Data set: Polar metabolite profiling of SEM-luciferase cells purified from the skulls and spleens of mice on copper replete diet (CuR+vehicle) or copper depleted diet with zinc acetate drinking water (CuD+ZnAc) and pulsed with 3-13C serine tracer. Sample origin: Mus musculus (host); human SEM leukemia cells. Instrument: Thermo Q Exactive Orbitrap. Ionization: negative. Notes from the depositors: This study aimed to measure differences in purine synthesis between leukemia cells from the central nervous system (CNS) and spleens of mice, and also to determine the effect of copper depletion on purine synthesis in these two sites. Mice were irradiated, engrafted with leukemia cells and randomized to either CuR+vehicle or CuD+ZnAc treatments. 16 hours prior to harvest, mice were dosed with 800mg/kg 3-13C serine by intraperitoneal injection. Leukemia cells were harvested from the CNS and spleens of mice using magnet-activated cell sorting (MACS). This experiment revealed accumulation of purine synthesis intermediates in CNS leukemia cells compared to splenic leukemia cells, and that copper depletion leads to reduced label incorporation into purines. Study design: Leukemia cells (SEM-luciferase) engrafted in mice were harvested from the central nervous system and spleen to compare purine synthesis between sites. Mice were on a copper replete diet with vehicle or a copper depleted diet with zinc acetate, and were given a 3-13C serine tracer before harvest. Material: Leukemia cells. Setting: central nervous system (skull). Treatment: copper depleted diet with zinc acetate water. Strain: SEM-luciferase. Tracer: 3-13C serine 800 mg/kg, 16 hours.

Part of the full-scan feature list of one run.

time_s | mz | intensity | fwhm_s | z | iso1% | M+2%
384 | 141.020 | 2.3e6 | 15 | - | - | -
384 | 297.154 | 2.3e6 | 67 | - | - | -
384 | 170.994 | 1.1e6 | 15 | - | - | -
384 | 378.136 | 7.0e5 | 15 | - | - | -
384 | 292.032 | 6.8e5 | 39 | - | - | -
384 | 575.109 | 5.4e5 | 13 | - | - | -
384 | 265.149 | 4.6e5 | 53 | - | - | -
384 | 199.025 | 4.4e5 | 34 | - | - | -
384 | 108.992 | 3.2e5 | 13 | - | - | -
384 | 233.067 | 2.9e5 | 21 | - | - | -
384 | 367.053 | 2.9e5 | 9 | - | - | -
385 | 287.965 | 1.1e6 | 14 | - | - | -
385 | 162.041 | 6.3e5 | 46 | - | - | -
385 | 152.036 | 5.9e5 | 79 | - | - | -
385 | 349.060 | 5.5e5 | 22 | - | - | -
385 | 109.041 | 4.9e5 | 57 | - | - | -
385 | 251.078 | 3.4e5 | 36 | - | - | -
385 | 205.072 | 3.4e5 | 9 | - | - | -
385 | 216.979 | 2.4e5 | 15 | - | - | -
385 | 351.012 | 2.2e5 | 24 | - | - | -
387 | 185.987 | 6.9e5 | 70 | - | - | -
387 | 194.992 | 5.7e5 | 33 | - | - | -
387 | 197.996 | 4.3e5 | 13 | - | - | -
387 | 849.612 | 3.8e5 | 47 | - | - | -
387 | 393.069 | 2.9e5 | 6 | - | - | -
387 | 131.091 | 2.7e5 | 20 | - | - | -
387 | 479.993 | 2.7e5 | 10 | - | - | -
388 | 155.001 | 1.4e6 | 17 | - | - | -
388 | 257.031 | 8.5e5 | 18 | - | - | -
388 | 369.100 | 7.7e5 | 14 | - | - | -
388 | 196.062 | 5.2e5 | 16 | - | - | -
388 | 153.992 | 3.8e5 | 9 | - | - | -
388 | 101.061 | 3.8e5 | 78 | - | - | -
388 | 847.596 | 3.5e5 | 46 | - | - | -
388 | 293.140 | 2.5e5 | 17 | - | - | -
389 | 123.902 | 1.6e6 | 60 | - | - | -
389 | 229.036 | 4.9e5 | 30 | - | - | -
389 | 244.008 | 4.1e5 | 18 | - | - | -
389 | 294.180 | 3.4e5 | 60 | - | - | -
389 | 505.065 | 2.8e5 | 22 | - | - | -
389 | 405.049 | 2.1e5 | 14 | - | - | -
390 | 134.048 | 1.0e6 | 75 | - | - | -
390 | 217.036 | 7.3e5 | 34 | - | - | -
390 | 331.049 | 6.2e5 | 22 | - | - | -
390 | 146.083 | 6.0e5 | 34 | - | - | -
390 | 183.013 | 4.8e5 | 71 | - | - | -
390 | 821.579 | 4.7e5 | 54 | - | - | -
390 | 375.058 | 3.0e5 | 10 | - | - | -
390 | 425.059 | 2.8e5 | 15 | - | - | -
390 | 398.957 | 2.3e5 | 22 | - | - | -
390 | 334.999 | 2.2e5 | 8 | - | - | -
390 | 140.036 | 2.0e5 | 7 | - | - | -
391 | 291.009 | 6.9e5 | 16 | - | - | -
391 | 222.099 | 5.9e5 | 20 | - | - | -
391 | 870.592 | 3.1e5 | 25 | - | - | -
391 | 159.067 | 2.6e5 | 10 | - | - | -
391 | 213.992 | 2.2e5 | 9 | - | - | -
392 | 242.177 | 1.2e6 | 72 | - | - | -
392 | 100.986 | 1.1e6 | 56 | - | - | -
392 | 131.035 | 7.5e5 | 26 | - | - | -
392 | 243.063 | 4.8e5 | 44 | - | - | -
392 | 223.047 | 3.9e5 | 28 | - | - | -
394 | 394.945 | 5.0e5 | 22 | - | - | -
394 | 382.064 | 4.9e5 | 22 | - | - | -
394 | 404.090 | 2.5e5 | 6 | - | - | -
395 | 295.886 | 2.5e6 | 55 | - | - | -
395 | 361.079 | 8.8e5 | 24 | - | - | -
395 | 405.086 | 8.4e5 | 34 | - | - | -
395 | 125.900 | 5.5e5 | 18 | - | - | -
395 | 197.980 | 4.7e5 | 20 | - | - | -
395 | 451.092 | 4.5e5 | 16 | - | - | -
395 | 325.999 | 4.4e5 | 23 | - | - | -
395 | 219.969 | 3.6e5 | 24 | - | - | -
395 | 129.056 | 2.7e5 | 16 | - | - | -
395 | 122.976 | 2.4e5 | 33 | - | - | -
395 | 251.998 | 2.3e5 | 9 | - | - | -
395 | 185.046 | 2.2e5 | 11 | - | - | -
395 | 228.161 | 1.9e5 | 10 | - | - | -
396 | 383.116 | 4.0e6 | 18 | 1 | 22 | 6
396 | 248.081 | 3.5e5 | 7 | - | - | -
396 | 212.018 | 2.7e5 | 32 | - | - | -
396 | 118.015 | 1.6e5 | 7 | - | - | -
397 | 249.062 | 6.9e5 | 46 | - | - | -
397 | 191.040 | 5.5e5 | 62 | - | - | -
397 | 245.115 | 3.7e5 | 16 | - | - | -
397 | 145.051 | 3.3e5 | 47 | - | - | -
397 | 153.992 | 2.8e5 | 13 | - | - | -
397 | 132.031 | 2.7e5 | 17 | - | - | -
397 | 125.007 | 2.1e5 | 8 | - | - | -
398 | 173.094 | 7.1e5 | 16 | - | - | -
398 | 112.041 | 2.4e5 | 16 | - | - | -
399 | 391.090 | 4.4e5 | 26 | - | - | -
399 | 175.062 | 2.0e5 | 14 | - | - | -
400 | 111.020 | 2.4e6 | 16 | - | - | -
400 | 151.997 | 6.5e5 | 25 | - | - | -
400 | 331.068 | 6.5e5 | 28 | - | - | -
400 | 281.250 | 4.6e5 | 60 | - | - | -
400 | 455.082 | 4.6e5 | 26 | - | - | -
400 | 389.074 | 3.5e5 | 21 | - | - | -
400 | 373.024 | 3.4e5 | 9 | - | - | -
